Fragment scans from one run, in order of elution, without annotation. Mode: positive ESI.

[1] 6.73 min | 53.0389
{"mass_to_charge": [50.0155,51.0233,53.0389],
 "RelativeIntensity": [3,6,100]}

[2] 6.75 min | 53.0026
{"mass_to_charge": [50.0155,51.0233,53.0025],
 "RelativeIntensity": [1,2,100]}

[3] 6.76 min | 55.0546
{"mass_to_charge": [51.0234,53.0025,53.0389,55.0546],
 "RelativeIntensity": [2,12,35,100]}

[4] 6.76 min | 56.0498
{"mass_to_charge": [53.0025,54.0059,54.0423,56.0498],
 "RelativeIntensity": [1,3,11,100]}

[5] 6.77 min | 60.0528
{"mass_to_charge": [59.9305,60.0447,60.0528,60.0810],
 "RelativeIntensity": [1,72,100,42]}

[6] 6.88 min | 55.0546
{"mass_to_charge": [51.0234,53.0026,53.0390,55.0546],
 "RelativeIntensity": [2,17,33,100]}

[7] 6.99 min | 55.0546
{"mass_to_charge": [51.0233,53.0026,53.0390,55.0546],
 "RelativeIntensity": [1,18,37,100]}

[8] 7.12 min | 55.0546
{"mass_to_charge": [51.0234,53.0026,53.0390,55.0546],
 "RelativeIntensity": [1,15,33,100]}

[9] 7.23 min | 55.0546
{"mass_to_charge": [51.0233,53.0025,53.0389,55.0546],
 "RelativeIntensity": [1,14,35,100]}

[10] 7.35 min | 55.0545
{"mass_to_charge": [51.0232,53.0025,53.0389,55.0545],
 "RelativeIntensity": [2,18,40,100]}

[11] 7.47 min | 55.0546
{"mass_to_charge": [51.0235,53.0025,53.0389,55.0546],
 "RelativeIntensity": [1,19,38,100]}

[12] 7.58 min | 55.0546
{"mass_to_charge": [51.0234,53.0026,53.0390,55.0546],
 "RelativeIntensity": [1,17,37,100]}

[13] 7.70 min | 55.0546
{"mass_to_charge": [51.0232,53.0026,53.0389,55.0545],
 "RelativeIntensity": [1,16,36,100]}

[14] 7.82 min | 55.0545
{"mass_to_charge": [51.0233,53.0025,53.0389,55.0545],
 "RelativeIntensity": [2,16,36,100]}

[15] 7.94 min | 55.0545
{"mass_to_charge": [51.0233,53.0026,53.0389,55.0545],
 "RelativeIntensity": [2,18,39,100]}

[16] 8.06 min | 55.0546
{"mass_to_charge": [51.0233,53.0025,53.0389,55.0545],
 "RelativeIntensity": [1,16,38,100]}

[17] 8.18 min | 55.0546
{"mass_to_charge": [51.0232,53.0025,53.0389,55.0545],
 "RelativeIntensity": [1,17,38,100]}

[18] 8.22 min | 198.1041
{"mass_to_charge": [125.0885,126.0918,153.1109,154.0867,155.0901,180.0932,198.1039],
 "RelativeIntensity": [7,3,20,100,15,6,70]}

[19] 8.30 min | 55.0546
{"mass_to_charge": [51.0233,53.0026,53.0389,55.0546],
 "RelativeIntensity": [1,17,34,100]}

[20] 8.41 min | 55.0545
{"mass_to_charge": [51.0233,53.0025,53.0389,55.0545],
 "RelativeIntensity": [2,15,35,100]}

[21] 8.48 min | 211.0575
{"mass_to_charge": [51.0411,86.0965,111.0915,132.9906,137.0597,149.0593,193.1217,211.0574],
 "RelativeIntensity": [4,6,8,5,8,5,7,100]}

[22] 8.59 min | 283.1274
{"mass_to_charge": [70.0652,72.0809,89.0598,133.0859,140.0682,166.0347,166.0474,215.9787,219.0647,223.1435,224.1277,241.0822,269.0767,283.1250],
 "RelativeIntensity": [3,2,5,4,64,3,13,3,3,5,3,12,100,67]}

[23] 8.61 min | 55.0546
{"mass_to_charge": [51.0233,53.0025,53.0389,55.0545],
 "RelativeIntensity": [2,17,34,100]}

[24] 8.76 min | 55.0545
{"mass_to_charge": [51.0233,53.0026,53.0389,55.0546],
 "RelativeIntensity": [1,16,32,100]}

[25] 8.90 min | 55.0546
{"mass_to_charge": [51.0233,53.0026,53.0390,55.0546],
 "RelativeIntensity": [2,14,35,100]}

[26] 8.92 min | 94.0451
{"mass_to_charge": [53.0390,62.0235,69.0270,71.0291,80.0343,92.0525,92.0577],
 "RelativeIntensity": [9,2,2,100,45,6,2]}

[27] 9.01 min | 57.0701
{"mass_to_charge": [53.0026],
 "RelativeIntensity": [100]}

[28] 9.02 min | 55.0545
{"mass_to_charge": [53.0025,53.0389,55.0546],
 "RelativeIntensity": [17,36,100]}

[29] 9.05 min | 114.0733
{"mass_to_charge": [68.0495,71.0291,72.0808,72.9371,73.0468,79.0209,90.9476,91.0573,93.0367,108.9582],
 "RelativeIntensity": [2,5,9,89,23,2,57,100,2,14]}

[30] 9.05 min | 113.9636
{"mass_to_charge": [68.0496,72.0808,72.9371,73.0468,90.9476,91.0573,93.0367,108.9582,113.9637],
 "RelativeIntensity": [2,9,78,24,51,100,2,12,10]}

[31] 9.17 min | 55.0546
{"mass_to_charge": [50.0155,51.0232,53.0026,53.0390,55.0546],
 "RelativeIntensity": [1,1,18,31,100]}

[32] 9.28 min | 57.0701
{"mass_to_charge": [53.0026],
 "RelativeIntensity": [100]}

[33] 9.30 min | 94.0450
{"mass_to_charge": [53.0389,62.0237,71.0291,80.0343,89.0396,92.0524],
 "RelativeIntensity": [8,2,100,47,3,4]}

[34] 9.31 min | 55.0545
{"mass_to_charge": [53.0025,53.0389,55.0545],
 "RelativeIntensity": [15,36,100]}

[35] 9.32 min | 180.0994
{"mass_to_charge": [70.0925,92.0787,95.0393,105.0336,105.9502,120.0890,134.0604,134.0959,137.9870,152.0706,156.9975,162.0544,162.0908,180.0997],
 "RelativeIntensity": [6,7,7,14,6,9,11,9,8,14,8,9,10,100]}

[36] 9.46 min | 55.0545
{"mass_to_charge": [51.0233,53.0025,53.0390,55.0546],
 "RelativeIntensity": [2,16,35,100]}

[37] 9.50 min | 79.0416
{"mass_to_charge": [50.0155,51.0233,52.0185,52.0311,53.0026,53.0390,54.0104,55.0182,56.9651,64.0182,67.5100,71.0128,76.5151,79.0417],
 "RelativeIntensity": [2,2,1,10,47,2,2,15,20,1,5,3,5,100]}

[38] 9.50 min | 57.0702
{"mass_to_charge": [53.0026],
 "RelativeIntensity": [100]}

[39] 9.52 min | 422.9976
{"mass_to_charge": [123.0096,203.0083,205.0047,221.0187,222.9692,223.0155,240.9816,242.9786,380.0957,422.9979],
 "RelativeIntensity": [1,1,1,10,1,20,22,11,1,100]}

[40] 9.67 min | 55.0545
{"mass_to_charge": [51.0234,53.0025,53.0390,55.0546],
 "RelativeIntensity": [1,16,35,100]}

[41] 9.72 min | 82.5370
{"mass_to_charge": [53.0026,55.0182,55.0546,56.9650,58.9980,59.9986,60.0218,62.0236,69.0270,71.0292,77.0082,80.0344,80.0575],
 "RelativeIntensity": [8,4,38,3,10,3,9,3,6,100,15,58,5]}

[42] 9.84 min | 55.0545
{"mass_to_charge": [51.0232,53.0026,53.0389,55.0545],
 "RelativeIntensity": [1,18,37,100]}

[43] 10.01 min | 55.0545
{"mass_to_charge": [51.0233,53.0025,53.0390,55.0546],
 "RelativeIntensity": [2,17,32,100]}

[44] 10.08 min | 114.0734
{"mass_to_charge": [71.0291,72.0809,72.9372,73.0469,90.9477,91.0574,93.0369,108.9583,114.0737],
 "RelativeIntensity": [2,7,39,22,26,100,3,6,2]}

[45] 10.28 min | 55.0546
{"mass_to_charge": [51.0232,53.0026,53.0389,55.0546],
 "RelativeIntensity": [2,19,38,100]}

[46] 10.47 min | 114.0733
{"mass_to_charge": [71.0292,72.0808,72.9371,73.0468,79.0210,90.9476,91.0573,108.9582,114.0735],
 "RelativeIntensity": [3,5,34,25,2,21,100,6,2]}

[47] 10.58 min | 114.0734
{"mass_to_charge": [71.0291,72.0808,72.9372,73.0468,90.9477,91.0574,93.0366,108.9584,114.0736],
 "RelativeIntensity": [3,5,30,24,19,100,2,5,2]}

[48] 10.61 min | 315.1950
{"mass_to_charge": [83.0856,126.0911,137.0959,149.0601,211.1479,241.1953,251.1798,269.1898,273.1250,287.1387,287.2011,297.0840,297.1849,315.1976],
 "RelativeIntensity": [6,7,6,5,9,20,35,100,5,6,21,6,33,86]}

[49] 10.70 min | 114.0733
{"mass_to_charge": [71.0291,72.0808,72.9371,73.0468,90.9477,91.0573,93.0367,108.9583,114.0736],
 "RelativeIntensity": [3,5,30,24,19,100,2,4,3]}

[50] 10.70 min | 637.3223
{"mass_to_charge": [343.1648,344.1725,468.2488,469.2566,512.2385,637.3224],
 "RelativeIntensity": [30,100,4,28,21,77]}

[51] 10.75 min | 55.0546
{"mass_to_charge": [51.0233,53.0026,53.0389,55.0546],
 "RelativeIntensity": [2,16,34,100]}

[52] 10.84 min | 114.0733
{"mass_to_charge": [71.0291,72.0808,72.9371,73.0468,80.0344,90.9476,91.0573,93.0366,108.9583,114.0734],
 "RelativeIntensity": [7,5,31,25,3,19,100,2,4,2]}

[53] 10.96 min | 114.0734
{"mass_to_charge": [71.0291,72.0807,72.9371,73.0468,80.0343,90.9476,91.0573,93.0364,108.9582,114.0735],
 "RelativeIntensity": [7,7,35,24,5,23,100,2,7,3]}

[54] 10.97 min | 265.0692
{"mass_to_charge": [92.0800,102.9404,122.0713,132.1765,161.8328,205.0858,219.1373,247.0964,247.1304,265.0692],
 "RelativeIntensity": [2,2,2,2,2,2,2,2,2,100]}

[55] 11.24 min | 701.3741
{"mass_to_charge": [138.0917,148.0755,166.0862,194.0807,231.1489,273.1594,291.1700,301.1545,319.1649,351.1910,395.1551],
 "RelativeIntensity": [3,10,60,4,6,35,59,25,100,12,5]}

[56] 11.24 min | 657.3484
{"mass_to_charge": [138.0914,148.0753,150.0547,166.0863,272.1283,273.1600,289.1543,290.1378,291.1696,301.1550,307.1649,319.1649,351.1911,533.5016],
 "RelativeIntensity": [6,6,5,42,7,20,67,21,35,16,100,58,14,5]}

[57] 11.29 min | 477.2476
{"mass_to_charge": [99.0440,227.1790,255.1743,273.1845,353.2108,361.2001,371.2212,381.2059,389.2323,399.2161,417.2272,441.2274,459.2369,477.2446],
 "RelativeIntensity": [100,48,22,21,36,30,80,28,21,27,49,31,72,60]}

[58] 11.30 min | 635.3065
{"mass_to_charge": [343.1283,510.2233,635.3070],
 "RelativeIntensity": [18,100,51]}

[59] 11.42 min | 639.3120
{"mass_to_charge": [71.0345,212.0656,224.0653,345.1541,389.1441,470.2375,514.2286,514.3083,595.3226,639.3121],
 "RelativeIntensity": [3,3,5,20,52,22,100,2,7,52]}

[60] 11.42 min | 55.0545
{"mass_to_charge": [53.0026,53.0389,55.0546],
 "RelativeIntensity": [19,35,100]}

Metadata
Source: Homo sapiens
Preparation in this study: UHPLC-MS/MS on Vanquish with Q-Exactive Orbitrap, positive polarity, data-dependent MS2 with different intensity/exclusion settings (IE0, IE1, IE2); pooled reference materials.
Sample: method: LC-MS/MS positive, data-dependent MS2 setting IE0; treatment: vegan diet; extract: wet; material: stool
Project: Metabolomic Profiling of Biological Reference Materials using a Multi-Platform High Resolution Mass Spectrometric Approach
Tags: Metabolomics, Biofluid
